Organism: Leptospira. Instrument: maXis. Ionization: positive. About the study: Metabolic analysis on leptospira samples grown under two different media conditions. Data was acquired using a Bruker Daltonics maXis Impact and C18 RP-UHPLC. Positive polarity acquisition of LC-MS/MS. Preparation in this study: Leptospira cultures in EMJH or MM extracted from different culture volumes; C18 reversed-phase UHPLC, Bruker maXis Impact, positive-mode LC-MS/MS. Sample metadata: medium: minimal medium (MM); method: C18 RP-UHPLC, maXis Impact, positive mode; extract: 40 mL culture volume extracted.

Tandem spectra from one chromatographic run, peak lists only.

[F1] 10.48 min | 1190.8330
89.0601 (4)
133.0871 (9)
177.1120 (4)
281.2486 (3)
283.2651 (46)
284.2694 (10)
307.2638 (4)
309.2801 (100)
310.2831 (19)
311.2890 (4)
1190.8282 (5)

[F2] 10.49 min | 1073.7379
133.0866 (8)
281.2496 (5)
283.2647 (29)
284.2679 (6)
307.2641 (15)
309.2800 (100)
310.2838 (22)
311.2908 (4)
1069.7308 (5)
1070.2338 (11)
1070.7451 (9)
1071.2408 (6)
1071.7491 (4)
1073.7286 (17)

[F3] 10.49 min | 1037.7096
133.0866 (8)
265.2545 (6)
281.2474 (11)
283.2645 (42)
284.2679 (9)
307.2652 (19)
308.2673 (5)
309.2800 (100)
310.2841 (24)
311.2895 (5)
1034.7086 (4)
1035.2142 (6)
1035.7139 (8)
1037.7062 (23)

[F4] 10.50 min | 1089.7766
89.0600 (3)
133.0861 (6)
177.1128 (4)
265.2537 (4)
283.2643 (23)
284.2680 (5)
307.2641 (14)
308.2680 (3)
309.2800 (100)
310.2837 (21)
311.2886 (4)

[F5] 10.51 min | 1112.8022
133.0864 (6)
265.2545 (4)
283.2646 (16)
307.2639 (10)
309.2804 (100)
310.2840 (20)
311.2885 (3)

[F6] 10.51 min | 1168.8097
89.0598 (5)
133.0866 (7)
177.1129 (4)
281.2502 (4)
283.2645 (45)
284.2685 (9)
307.2639 (5)
309.2799 (100)
310.2833 (21)
353.3054 (3)
1168.8118 (5)

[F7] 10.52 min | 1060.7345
133.0864 (7)
265.2548 (5)
281.2492 (8)
283.2644 (43)
284.2683 (8)
307.2636 (14)
309.2803 (100)
310.2834 (22)
311.2942 (5)
1057.2401 (5)
1057.7399 (5)
1058.2394 (4)
1058.7488 (6)
1060.7242 (23)

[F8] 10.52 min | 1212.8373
133.0865 (7)
177.1133 (4)
283.2646 (39)
284.2675 (7)
307.2624 (3)
309.2802 (100)
310.2834 (21)
1212.8457 (5)

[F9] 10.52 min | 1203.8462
133.0871 (7)
177.1135 (3)
283.2653 (14)
284.2685 (3)
307.2644 (4)
309.2805 (100)
310.2839 (22)
353.3057 (3)
1201.8187 (4)
1202.3169 (5)

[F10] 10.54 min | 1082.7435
133.0866 (6)
177.1125 (3)
265.2536 (4)
281.2484 (6)
283.2647 (39)
284.2670 (7)
307.2649 (11)
309.2801 (100)
310.2833 (22)
311.2894 (4)
1079.7537 (4)
1080.2571 (5)
1080.7570 (6)
1082.7367 (25)

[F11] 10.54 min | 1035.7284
89.0606 (4)
133.0869 (8)
281.2486 (16)
283.2645 (42)
284.2698 (7)
307.2640 (16)
308.2692 (3)
309.2804 (100)
310.2838 (23)
311.2929 (8)
569.3135 (3)
1035.7263 (5)

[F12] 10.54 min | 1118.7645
133.0865 (5)
265.2536 (4)
283.2644 (18)
284.2692 (3)
307.2641 (7)
309.2802 (100)
310.2841 (24)
311.2881 (3)
1115.2775 (6)
1115.7799 (7)
1116.2842 (4)
1116.7542 (15)
1117.2546 (21)
1118.7612 (16)

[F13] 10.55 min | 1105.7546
133.0860 (7)
177.1134 (4)
283.2645 (38)
284.2682 (8)
307.2651 (11)
309.2800 (100)
310.2841 (23)
311.2892 (4)
1102.2748 (5)
1102.7714 (6)
1103.2756 (4)
1103.7440 (13)
1104.2460 (15)
1105.7526 (22)

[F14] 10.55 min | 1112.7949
133.0868 (7)
177.1138 (3)
265.2545 (3)
283.2643 (14)
284.2664 (3)
307.2646 (10)
309.2802 (100)
310.2835 (21)

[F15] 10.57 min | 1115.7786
133.0865 (5)
177.1136 (3)
265.2533 (3)
283.2644 (11)
307.2648 (10)
309.2802 (100)
310.2828 (21)
1113.7549 (4)
1114.2656 (5)
1115.7772 (4)

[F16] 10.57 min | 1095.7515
133.0867 (6)
265.2539 (3)
283.2642 (20)
284.2690 (5)
307.2648 (12)
309.2802 (100)
310.2834 (23)
311.2886 (3)
1091.7407 (4)
1092.2496 (8)
1092.7528 (7)
1093.2611 (6)
1093.7704 (5)
1095.7446 (22)

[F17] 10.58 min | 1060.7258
133.0865 (7)
281.2501 (8)
283.2642 (40)
284.2672 (8)
307.2640 (13)
309.2798 (100)
310.2838 (20)
311.2914 (4)
1057.2341 (4)
1057.7340 (4)
1058.2422 (5)
1058.7441 (5)
1059.2250 (4)
1060.7220 (24)

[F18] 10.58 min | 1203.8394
133.0865 (5)
177.1134 (3)
283.2648 (12)
307.2640 (4)
309.2801 (100)
310.2832 (21)
353.3064 (3)
1201.8154 (4)
1202.3149 (5)
1203.8296 (5)

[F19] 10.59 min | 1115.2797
133.0867 (5)
265.2542 (4)
283.2637 (13)
307.2649 (11)
309.2800 (100)
310.2832 (23)
311.2870 (3)
1113.7603 (4)
1115.2808 (4)

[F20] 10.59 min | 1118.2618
133.0863 (5)
265.2520 (4)
283.2648 (14)
307.2642 (8)
309.2802 (100)
310.2836 (22)
311.2890 (3)
1114.7686 (5)
1115.2786 (6)
1115.7800 (5)
1116.2767 (4)
1116.7533 (15)
1118.2631 (25)

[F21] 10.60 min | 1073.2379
133.0868 (5)
177.1143 (4)
265.2534 (4)
283.2638 (25)
284.2698 (6)
307.2641 (14)
309.2803 (100)
310.2838 (20)
1069.7310 (10)
1070.2374 (13)
1070.7419 (9)
1071.2483 (6)
1071.7328 (5)
1073.2306 (22)

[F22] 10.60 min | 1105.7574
133.0864 (5)
281.2486 (3)
283.2647 (36)
284.2689 (7)
307.2648 (7)
309.2800 (100)
310.2833 (23)
311.2894 (3)
1102.2749 (5)
1102.7710 (5)
1103.2760 (4)
1103.7499 (10)
1104.2466 (15)
1105.7571 (18)

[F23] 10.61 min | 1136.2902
133.0863 (6)
283.2650 (14)
284.2679 (3)
307.2650 (7)
309.2801 (100)
310.2839 (23)
311.2887 (4)
1136.2762 (4)

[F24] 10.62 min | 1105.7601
133.0871 (5)
177.1147 (3)
283.2646 (34)
284.2680 (6)
307.2647 (8)
309.2802 (100)
310.2841 (22)
311.2886 (4)
1102.2732 (5)
1102.7690 (6)
1103.2721 (4)
1103.7487 (11)
1104.2452 (14)
1105.7563 (19)

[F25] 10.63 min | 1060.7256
133.0860 (6)
177.1141 (3)
281.2494 (10)
283.2642 (41)
284.2679 (8)
307.2642 (13)
309.2802 (100)
310.2832 (22)
311.2926 (3)
1057.2361 (3)
1057.7432 (4)
1058.2446 (5)
1058.7467 (4)
1060.7225 (25)

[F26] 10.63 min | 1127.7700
133.0865 (6)
177.1131 (3)
283.2646 (32)
284.2680 (6)
307.2644 (5)
309.2800 (100)
310.2842 (19)
311.2888 (4)
1124.2834 (4)
1124.7881 (5)
1125.2855 (4)
1125.7568 (9)
1126.2594 (10)
1127.7683 (18)

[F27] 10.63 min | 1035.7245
89.0601 (4)
95.0852 (3)
133.0872 (7)
177.1135 (5)
265.2549 (6)
281.2485 (15)
282.2526 (4)
283.2654 (45)
284.2685 (9)
307.2637 (14)
309.2803 (100)
310.2838 (28)
311.2888 (6)
1035.7245 (6)

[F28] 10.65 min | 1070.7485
89.0601 (4)
133.0867 (7)
265.2541 (4)
283.2639 (27)
284.2681 (4)
307.2642 (16)
308.2669 (4)
309.2803 (100)
310.2837 (21)
311.2874 (3)
1068.7289 (5)
1069.2280 (4)
1070.7401 (7)

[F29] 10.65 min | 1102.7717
89.0591 (4)
133.0864 (8)
177.1130 (4)
265.2528 (3)
281.2484 (3)
283.2644 (42)
284.2686 (8)
307.2645 (9)
309.2800 (100)
310.2831 (21)
311.2890 (3)
1102.7751 (4)

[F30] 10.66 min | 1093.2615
89.0600 (3)
133.0857 (6)
265.2526 (4)
283.2646 (17)
284.2676 (4)
307.2644 (12)
309.2801 (100)
310.2829 (22)
1091.7402 (6)
1093.2599 (5)

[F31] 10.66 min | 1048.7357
89.0605 (4)
133.0860 (6)
177.1147 (5)
265.2535 (3)
281.2481 (6)
283.2641 (34)
284.2672 (7)
307.2643 (21)
308.2670 (4)
309.2802 (100)
310.2839 (22)
311.2892 (3)
1046.7119 (6)
1047.2074 (8)

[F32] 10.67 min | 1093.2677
89.0597 (3)
133.0865 (6)
177.1135 (3)
265.2531 (4)
283.2642 (16)
307.2647 (13)
308.2684 (3)
309.2802 (100)
310.2839 (20)
311.2845 (3)
1091.7462 (6)
1093.2594 (4)

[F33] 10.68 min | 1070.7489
133.0862 (7)
177.1132 (3)
265.2562 (4)
281.2500 (4)
283.2647 (26)
284.2676 (5)
307.2639 (16)
308.2680 (3)
309.2802 (100)
310.2829 (22)
311.2871 (3)
1068.7264 (4)
1069.2295 (5)
1070.7347 (7)

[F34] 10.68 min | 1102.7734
133.0867 (7)
265.2546 (3)
281.2495 (4)
283.2647 (37)
284.2687 (10)
307.2635 (8)
309.2797 (100)
310.2836 (21)
311.2906 (4)
1102.7732 (4)

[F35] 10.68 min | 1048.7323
89.0600 (4)
133.0867 (6)
265.2546 (5)
281.2499 (6)
283.2648 (34)
284.2666 (6)
307.2635 (18)
308.2699 (5)
309.2798 (100)
310.2843 (19)
311.2899 (5)
1046.7148 (9)
1047.2136 (9)
1048.7263 (9)

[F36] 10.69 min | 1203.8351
133.0864 (7)
283.2647 (11)
307.2657 (4)
309.2801 (100)
310.2839 (23)
353.3065 (3)
1201.8107 (4)
1202.3085 (6)
1203.8348 (5)

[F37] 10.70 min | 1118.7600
133.0866 (6)
265.2520 (4)
283.2647 (21)
284.2673 (4)
307.2641 (7)
309.2798 (100)
310.2832 (22)
311.2868 (4)
1115.2777 (6)
1115.7758 (4)
1116.2732 (3)
1116.7540 (16)
1117.2524 (19)
1118.7642 (18)

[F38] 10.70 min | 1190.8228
133.0864 (6)
177.1121 (4)
283.2646 (44)
284.2675 (8)
307.2656 (4)
309.2800 (100)
310.2834 (21)
1190.8252 (6)

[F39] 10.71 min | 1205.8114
89.0601 (3)
133.0867 (6)
283.2652 (13)
307.2649 (3)
309.2799 (100)
310.2831 (22)
311.2888 (4)
1202.3098 (4)
1202.8219 (5)
1203.3307 (6)
1203.8313 (5)
1205.8123 (21)

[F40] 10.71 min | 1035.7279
89.0591 (5)
133.0872 (9)
177.1123 (5)
265.2534 (6)
281.2493 (15)
283.2643 (51)
284.2666 (10)
307.2639 (22)
308.2692 (6)
309.2804 (100)
310.2849 (26)
311.2871 (4)
353.3061 (4)
1035.7211 (6)

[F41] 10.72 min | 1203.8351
133.0864 (6)
283.2648 (12)
307.2654 (4)
309.2799 (100)
310.2840 (20)
1201.8131 (3)
1202.3156 (5)
1203.8306 (5)

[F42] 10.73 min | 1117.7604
133.0864 (5)
265.2524 (4)
283.2646 (13)
307.2642 (7)
309.2801 (100)
310.2836 (23)
311.2882 (3)
1114.2635 (6)
1114.7657 (5)
1115.2787 (5)
1115.7783 (6)
1117.7596 (25)

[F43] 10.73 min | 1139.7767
89.0601 (3)
133.0866 (6)
265.2549 (4)
283.2644 (14)
307.2634 (7)
309.2801 (100)
310.2837 (23)
311.2888 (4)
1135.7764 (3)
1136.2740 (6)
1136.7820 (5)
1137.2937 (8)
1137.7939 (6)
1139.7711 (29)

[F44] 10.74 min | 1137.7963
133.0865 (6)
265.2536 (4)
283.2648 (12)
307.2637 (7)
309.2801 (100)
310.2838 (21)
353.3073 (3)
1135.7709 (5)
1136.2739 (7)
1137.7889 (5)

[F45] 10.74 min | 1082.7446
133.0858 (5)
265.2535 (4)
281.2489 (5)
283.2647 (43)
284.2678 (9)
307.2651 (11)
309.2801 (100)
310.2839 (24)
311.2864 (3)
1080.2645 (5)
1080.7610 (6)
1082.7379 (32)

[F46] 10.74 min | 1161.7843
133.0868 (5)
265.2539 (4)
283.2644 (19)
284.2674 (3)
307.2639 (5)
309.2801 (100)
310.2838 (23)
311.2885 (4)
1157.7858 (4)
1158.2889 (7)
1158.7917 (6)
1159.3014 (6)
1159.8055 (6)
1161.7860 (25)

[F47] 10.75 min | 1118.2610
133.0864 (6)
265.2536 (4)
283.2650 (16)
307.2646 (8)
309.2800 (100)
310.2838 (21)
311.2878 (3)
1114.2620 (3)
1114.7684 (5)
1115.2749 (5)
1115.7859 (4)
1116.2841 (4)
1116.7535 (14)
1118.2614 (29)

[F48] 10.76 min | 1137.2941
133.0875 (6)
265.2559 (3)
283.2647 (14)
307.2646 (6)
309.2802 (100)
310.2832 (23)
311.2878 (3)
1135.7689 (5)
1137.2921 (5)

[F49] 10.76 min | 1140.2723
133.0870 (5)
265.2541 (4)
283.2649 (16)
307.2642 (6)
309.2802 (100)
310.2840 (25)
311.2878 (4)
1136.2784 (4)
1136.7734 (6)
1137.2860 (6)
1137.7900 (8)
1138.2903 (5)
1138.7697 (13)
1140.2751 (35)

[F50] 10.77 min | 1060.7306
133.0865 (6)
265.2555 (4)
281.2481 (6)
283.2644 (37)
284.2670 (8)
307.2644 (14)
309.2802 (100)
310.2831 (18)
311.2898 (4)
1057.2396 (4)
1058.2457 (4)
1058.7493 (4)
1059.2197 (4)
1060.7234 (31)

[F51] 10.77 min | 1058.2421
133.0869 (7)
177.1136 (3)
265.2526 (5)
281.2496 (7)
283.2642 (43)
284.2670 (9)
307.2644 (14)
308.2671 (3)
309.2803 (100)
310.2834 (24)
311.2906 (4)
1058.2424 (3)

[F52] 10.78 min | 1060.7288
89.0606 (4)
133.0863 (6)
265.2542 (4)
281.2487 (9)
283.2650 (45)
284.2685 (9)
307.2650 (15)
308.2677 (4)
309.2800 (100)
310.2838 (27)
1057.2408 (4)
1058.2515 (4)
1058.7522 (5)
1060.7256 (31)

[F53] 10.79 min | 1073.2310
133.0860 (5)
177.1134 (4)
265.2542 (4)
283.2637 (22)
284.2687 (5)
307.2646 (14)
308.2695 (3)
309.2801 (100)
310.2849 (23)
1069.7255 (9)
1070.2365 (12)
1070.7377 (10)
1071.2419 (7)
1073.2277 (23)

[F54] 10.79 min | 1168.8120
89.0597 (3)
133.0864 (7)
177.1132 (5)
265.2534 (3)
281.2478 (4)
283.2641 (44)
284.2668 (8)
307.2641 (4)
309.2801 (100)
310.2832 (19)
311.2899 (4)
1168.8011 (3)

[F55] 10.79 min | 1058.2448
89.0595 (5)
133.0865 (7)
177.1122 (4)
265.2534 (5)
281.2486 (7)
283.2653 (45)
284.2670 (6)
307.2639 (13)
309.2805 (100)
310.2833 (19)
311.2887 (3)
1058.2501 (5)

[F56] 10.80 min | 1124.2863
89.0603 (4)
133.0867 (7)
177.1135 (3)
265.2552 (3)
281.2489 (4)
283.2642 (42)
284.2690 (10)
307.2643 (7)
309.2802 (100)
310.2830 (25)
311.2867 (3)
1124.2788 (4)

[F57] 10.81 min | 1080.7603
133.0869 (7)
265.2532 (5)
281.2489 (5)
283.2647 (41)
284.2685 (7)
307.2635 (10)
309.2802 (100)
310.2837 (22)
311.2890 (3)
1079.2473 (4)
1080.7637 (4)

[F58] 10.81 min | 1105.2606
133.0874 (6)
283.2644 (37)
284.2664 (6)
307.2656 (7)
309.2798 (100)
310.2841 (22)
311.2902 (5)
1102.2762 (4)
1102.7717 (4)
1103.2789 (4)
1103.7428 (12)
1105.2555 (30)

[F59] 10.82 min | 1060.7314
133.0863 (6)
265.2549 (5)
281.2488 (8)
283.2648 (37)
284.2674 (6)
307.2647 (14)
309.2803 (100)
310.2843 (23)
311.2878 (4)
1058.2424 (6)
1058.7551 (4)
1060.7227 (33)

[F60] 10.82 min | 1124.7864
89.0601 (3)
133.0869 (6)
281.2489 (4)
283.2643 (39)
284.2685 (8)
307.2651 (6)
309.2804 (100)
310.2842 (20)
311.2918 (4)
1124.7831 (4)

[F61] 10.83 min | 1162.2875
133.0865 (6)
283.2636 (19)
284.2682 (4)
307.2648 (4)
309.2802 (100)
310.2838 (18)
311.2884 (4)
1158.2876 (5)
1158.7914 (6)
1159.2999 (5)
1159.8032 (5)
1160.3112 (4)
1160.7825 (6)
1162.2875 (27)

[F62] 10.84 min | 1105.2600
133.0872 (4)
265.2544 (3)
281.2497 (4)
283.2641 (36)
284.2671 (7)
307.2643 (7)
309.2800 (100)
310.2829 (22)
1102.2754 (4)
1102.7723 (4)
1103.7457 (11)
1105.2531 (30)

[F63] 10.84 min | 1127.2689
133.0865 (6)
265.2550 (3)
281.2463 (4)
283.2645 (38)
284.2687 (7)
307.2639 (5)
309.2803 (100)
310.2833 (22)
1124.2833 (5)
1124.7808 (6)
1125.2781 (3)
1125.7640 (11)
1127.2671 (29)

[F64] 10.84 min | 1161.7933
133.0868 (5)
265.2550 (4)
283.2650 (18)
284.2688 (4)
307.2652 (5)
309.2799 (100)
310.2837 (21)
311.2867 (4)
1157.7830 (4)
1158.2845 (10)
1158.7944 (7)
1159.3020 (6)
1159.8057 (6)
1161.7850 (23)

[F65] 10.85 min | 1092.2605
133.0866 (7)
177.1133 (3)
265.2533 (4)
283.2642 (19)
284.2670 (4)
307.2653 (11)
309.2800 (100)
310.2838 (23)
311.2874 (3)
1092.2485 (7)

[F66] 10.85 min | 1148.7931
133.0863 (6)
177.1139 (4)
265.2542 (3)
281.2493 (4)
283.2643 (45)
284.2681 (8)
307.2646 (6)
309.2801 (100)
310.2840 (22)
311.2899 (4)
1146.2974 (4)
1146.7993 (7)
1148.7771 (30)

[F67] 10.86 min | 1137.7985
133.0862 (4)
283.2641 (14)
307.2643 (7)
309.2802 (100)
310.2836 (22)
311.2856 (3)
1135.7726 (6)
1136.2727 (8)
1137.7921 (4)

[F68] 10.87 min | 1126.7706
133.0866 (5)
281.2497 (5)
283.2639 (36)
284.2679 (7)
307.2663 (7)
309.2804 (100)
310.2836 (22)
311.2867 (6)
1124.2836 (5)
1124.7819 (5)
1126.7666 (31)

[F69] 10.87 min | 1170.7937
133.0857 (8)
281.2476 (3)
283.2646 (44)
284.2681 (9)
307.2642 (4)
309.2799 (100)
310.2833 (24)
311.2888 (4)
1168.3102 (7)
1168.8060 (8)
1170.7908 (31)

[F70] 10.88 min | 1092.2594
133.0865 (6)
265.2545 (4)
283.2645 (17)
307.2637 (11)
309.2801 (100)
310.2833 (21)
311.2891 (3)
1092.2458 (6)

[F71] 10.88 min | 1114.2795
133.0873 (6)
265.2539 (3)
283.2644 (16)
307.2637 (6)
309.2801 (100)
310.2836 (23)
311.2863 (4)

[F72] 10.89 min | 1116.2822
133.0857 (6)
265.2541 (4)
283.2654 (10)
307.2644 (9)
309.2798 (100)
310.2838 (22)
1113.7518 (4)
1114.2659 (6)
1114.7612 (6)

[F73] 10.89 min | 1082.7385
133.0866 (5)
281.2482 (3)
283.2648 (38)
284.2669 (7)
307.2646 (11)
309.2797 (100)
310.2838 (21)
311.2897 (4)
1079.2402 (4)
1080.2551 (5)
1080.7622 (5)
1082.7380 (35)

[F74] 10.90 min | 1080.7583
89.0600 (3)
133.0868 (6)
177.1133 (4)
265.2532 (4)
281.2499 (4)
283.2644 (37)
284.2669 (7)
307.2649 (10)
309.2797 (100)
310.2829 (20)
1079.2435 (3)
1080.7634 (3)

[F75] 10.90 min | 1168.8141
133.0865 (9)
283.2641 (41)
284.2668 (9)
307.2617 (4)
309.2797 (100)
310.2842 (21)
311.2914 (3)
353.3064 (3)
1168.8164 (6)

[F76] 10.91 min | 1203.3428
133.0864 (5)
177.1131 (3)
283.2638 (8)
307.2664 (3)
309.2804 (100)
310.2839 (22)
311.2878 (3)
1201.8070 (3)
1203.3323 (5)

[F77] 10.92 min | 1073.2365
133.0866 (6)
265.2533 (4)
283.2643 (22)
284.2672 (3)
307.2635 (11)
309.2797 (100)
310.2827 (23)
311.2910 (4)
1069.7272 (9)
1070.2314 (11)
1070.7386 (9)
1071.2393 (6)
1073.2275 (22)

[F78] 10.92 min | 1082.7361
133.0867 (7)
177.1119 (3)
265.2532 (5)
281.2501 (6)
283.2646 (36)
284.2670 (8)
307.2641 (11)
309.2799 (100)
310.2837 (26)
311.2892 (4)
1079.7472 (3)
1080.2589 (4)
1080.7649 (6)
1082.7382 (32)

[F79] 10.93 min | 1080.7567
89.0602 (4)
133.0862 (6)
177.1141 (3)
265.2545 (4)
281.2488 (5)
283.2646 (40)
284.2658 (7)
307.2632 (8)
309.2798 (100)
310.2830 (20)
311.2917 (4)
1080.7563 (3)

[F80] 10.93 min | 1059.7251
133.0851 (6)
177.1130 (3)
281.2482 (7)
283.2646 (38)
284.2665 (8)
307.2647 (12)
308.2689 (3)
309.2802 (100)
310.2846 (21)
1057.2322 (4)
1059.7202 (18)

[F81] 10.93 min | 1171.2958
89.0609 (4)
133.0866 (7)
283.2643 (41)
284.2691 (10)
307.2629 (4)
309.2802 (100)
310.2831 (22)
311.2862 (4)
353.3068 (3)
1168.3134 (6)
1168.8131 (8)
1169.3076 (7)
1169.7856 (10)
1171.2922 (40)

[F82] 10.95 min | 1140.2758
133.0870 (6)
265.2545 (4)
283.2647 (20)
307.2648 (6)
309.2798 (100)
310.2835 (24)
311.2872 (4)
1136.2678 (6)
1136.7754 (8)
1137.2826 (5)
1137.7900 (7)
1138.2990 (5)
1138.7660 (10)
1140.2737 (32)

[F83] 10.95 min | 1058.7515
133.0864 (6)
265.2539 (5)
281.2483 (8)
283.2648 (43)
284.2687 (8)
307.2644 (17)
308.2665 (4)
309.2799 (100)
310.2838 (22)
1057.2401 (4)

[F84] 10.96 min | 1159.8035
133.0871 (6)
177.1125 (4)
283.2641 (21)
284.2673 (5)
307.2645 (6)
309.2799 (100)
310.2840 (22)
311.2882 (3)
353.3055 (3)
1157.7812 (9)
1158.2863 (11)
1159.8000 (6)

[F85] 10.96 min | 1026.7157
89.0597 (4)
133.0868 (5)
177.1137 (5)
281.2494 (7)
283.2651 (39)
284.2672 (6)
307.2639 (21)
308.2643 (4)
309.2794 (100)
310.2835 (18)
311.2928 (5)
1024.7073 (7)
1025.2000 (13)
1026.7081 (9)

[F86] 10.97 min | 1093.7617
133.0862 (5)
265.2535 (5)
283.2648 (15)
284.2657 (4)
307.2635 (10)
309.2800 (100)
310.2845 (21)
1091.7424 (6)
1092.2504 (9)
1093.7670 (4)

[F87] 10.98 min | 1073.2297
133.0868 (5)
177.1139 (3)
265.2552 (5)
283.2643 (20)
284.2691 (6)
307.2639 (13)
309.2800 (100)
310.2831 (23)
311.2875 (3)
1069.7297 (10)
1070.2377 (12)
1070.7357 (9)
1071.2417 (8)
1073.2312 (26)

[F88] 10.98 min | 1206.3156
133.0868 (6)
283.2651 (10)
309.2799 (100)
310.2836 (20)
353.3047 (3)
1202.8174 (3)
1203.3254 (7)
1203.8354 (6)
1204.3357 (6)
1206.3145 (37)

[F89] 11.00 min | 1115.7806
133.0866 (6)
265.2547 (4)
283.2644 (13)
284.2675 (3)
307.2639 (8)
309.2799 (100)
310.2834 (23)
1113.7554 (5)
1114.2643 (7)
1115.7758 (4)

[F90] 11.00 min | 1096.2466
133.0871 (5)
283.2639 (20)
284.2667 (4)
307.2646 (8)
309.2802 (100)
310.2838 (26)
311.2885 (4)
1092.2485 (5)
1092.7518 (7)
1093.2623 (7)
1093.7639 (5)
1094.2653 (4)
1094.7415 (22)
1096.2498 (31)

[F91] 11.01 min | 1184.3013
133.0864 (7)
283.2649 (20)
284.2691 (4)
307.2649 (4)
309.2798 (100)
310.2827 (26)
1180.2988 (4)
1180.8033 (5)
1181.3087 (6)
1181.8145 (4)
1182.3182 (4)
1182.7947 (7)
1184.3005 (31)
